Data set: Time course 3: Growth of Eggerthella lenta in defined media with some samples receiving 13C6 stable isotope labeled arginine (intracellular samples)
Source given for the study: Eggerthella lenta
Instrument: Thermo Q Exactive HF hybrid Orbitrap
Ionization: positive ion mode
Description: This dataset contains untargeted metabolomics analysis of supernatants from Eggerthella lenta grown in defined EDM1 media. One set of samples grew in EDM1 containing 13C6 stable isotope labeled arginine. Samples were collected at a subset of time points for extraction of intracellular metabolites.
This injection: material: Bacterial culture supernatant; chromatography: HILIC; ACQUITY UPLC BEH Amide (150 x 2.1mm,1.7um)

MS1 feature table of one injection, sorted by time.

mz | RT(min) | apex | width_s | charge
244.1917 | 3.63 | 3.5e4 | 6 | -
218.0843 | 3.63 | 2.9e4 | 10 | -
208.1085 | 3.63 | 2.7e4 | 5 | -
404.3011 | 3.63 | 2.7e4 | 4 | -
187.1519 | 3.63 | 2.3e4 | 10 | -
189.1496 | 3.63 | 2.3e4 | 5 | -
536.1661 | 3.64 | 2.8e4 | 8 | -
214.0526 | 3.65 | 6.5e4 | 10 | -
118.9674 | 3.65 | 2.6e4 | 6 | -
217.0824 | 3.65 | 2.4e4 | 8 | -
73.0889 | 3.65 | 2.2e4 | 3 | -
214.0670 | 3.66 | 1.9e5 | 5 | -
139.0503 | 3.66 | 1.5e5 | 5 | -
214.1156 | 3.66 | 1.4e5 | 9 | -
214.0469 | 3.66 | 6.0e4 | 14 | -
106.0499 | 3.66 | 5.0e4 | 18 | -
89.0710 | 3.66 | 2.7e4 | 62 | -
157.0195 | 3.66 | 2.2e4 | 41 | -
198.1806 | 3.67 | 2.0e5 | 6 | -
196.1453 | 3.67 | 3.8e4 | 14 | -
214.0397 | 3.69 | 4.2e4 | 8 | -
142.0004 | 3.69 | 3.3e4 | 23 | -
198.1337 | 3.69 | 3.1e4 | 24 | -
462.1471 | 3.70 | 3.0e4 | 37 | -
213.2130 | 3.70 | 1.3e5 | 6 | -
394.3528 | 3.72 | 4.3e4 | 49 | -
213.1606 | 3.72 | 3.0e4 | 7 | -
214.3129 | 3.72 | 2.5e4 | 4 | -
131.9619 | 3.72 | 2.3e4 | 5 | -
420.3190 | 3.72 | 2.3e4 | 17 | -
87.0441 | 3.72 | 2.3e4 | 9 | -
343.9245 | 3.73 | 2.7e4 | 6 | -
196.1406 | 3.73 | 2.3e4 | 7 | -
214.1438 | 3.74 | 1.8e5 | 11 | -
148.1122 | 3.74 | 8.2e4 | 88 | -
231.1302 | 3.74 | 5.6e4 | 5 | -
214.2112 | 3.74 | 4.1e4 | 14 | -
215.1570 | 3.74 | 3.8e4 | 37 | -
196.9439 | 3.74 | 3.5e4 | 15 | -
312.1656 | 3.74 | 3.1e4 | 6 | -
91.0417 | 3.74 | 2.9e4 | 25 | -
299.8897 | 3.74 | 2.8e4 | 7 | -
133.0319 | 3.74 | 2.3e4 | 27 | -
87.0918 | 3.75 | 2.5e5 | 11 | -
121.0843 | 3.75 | 2.6e4 | 4 | -
130.1228 | 3.75 | 2.2e4 | 24 | -
214.0305 | 3.76 | 2.7e5 | 18 | 1
214.1504 | 3.76 | 1.8e5 | 6 | -
214.0670 | 3.77 | 2.1e5 | 7 | -
197.1677 | 3.77 | 1.2e5 | 38 | -
196.1867 | 3.77 | 7.4e4 | 9 | -
132.1045 | 3.77 | 3.6e4 | 4 | -
198.2030 | 3.77 | 3.6e4 | 13 | -
155.1180 | 3.77 | 3.6e4 | 6 | -
288.1963 | 3.77 | 2.8e4 | 15 | -
126.9676 | 3.77 | 2.4e4 | 12 | -
364.3423 | 3.77 | 2.3e4 | 4 | -
73.0890 | 3.78 | 2.6e4 | 9 | -
148.0981 | 3.78 | 2.5e4 | 20 | -
60.0559 | 3.80 | 2.4e4 | 22 | -
159.0267 | 3.81 | 4.8e4 | 10 | -
100.0785 | 3.83 | 3.3e4 | 11 | -
320.2797 | 3.83 | 3.2e4 | 23 | -
87.0918 | 3.84 | 2.6e5 | 6 | -
119.1261 | 3.84 | 5.1e4 | 10 | -
176.9529 | 3.84 | 3.3e4 | 40 | -
350.3271 | 3.84 | 3.3e4 | 32 | -
468.3905 | 3.84 | 2.3e4 | 11 | -
300.8977 | 3.86 | 3.7e4 | 14 | -
103.0543 | 3.86 | 3.4e4 | 6 | -
191.9628 | 3.86 | 3.2e4 | 24 | -
339.3461 | 3.86 | 2.6e4 | 5 | -
101.0962 | 3.86 | 2.3e4 | 21 | -
92.0370 | 3.87 | 2.2e5 | 24 | -
114.1279 | 3.87 | 1.7e5 | 170 | -
88.1122 | 3.87 | 1.3e5 | 9 | -
170.0965 | 3.87 | 1.2e5 | 343 | -
145.1054 | 3.87 | 6.0e4 | 166 | -
227.2197 | 3.87 | 4.3e4 | 193 | -
196.1452 | 3.87 | 3.1e4 | 11 | -
149.0235 | 3.87 | 2.6e4 | 36 | -
218.0843 | 3.87 | 2.5e4 | 11 | -
196.1208 | 3.88 | 7.0e4 | 5 | -
231.1028 | 3.88 | 5.3e4 | 9 | -
127.0868 | 3.88 | 3.2e4 | 37 | -
203.1256 | 3.88 | 2.6e4 | 14 | -
124.0395 | 3.88 | 2.3e4 | 12 | -
214.0340 | 3.89 | 2.6e5 | 5 | 1
198.1341 | 3.89 | 3.0e4 | 5 | -
146.0601 | 3.89 | 2.6e4 | 31 | -
183.1498 | 3.89 | 2.2e4 | 11 | -
115.0867 | 3.90 | 1.6e5 | 49 | -
150.0584 | 3.90 | 8.1e4 | 26 | -
214.0513 | 3.90 | 7.2e4 | 15 | -
158.0195 | 3.90 | 4.4e4 | 12 | -
225.2049 | 3.90 | 3.7e4 | 22 | -
112.0181 | 3.90 | 2.5e4 | 7 | -
214.0638 | 3.91 | 1.2e5 | 13 | -
95.0492 | 3.91 | 1.1e5 | 24 | -
214.1192 | 3.91 | 1.0e5 | 7 | -
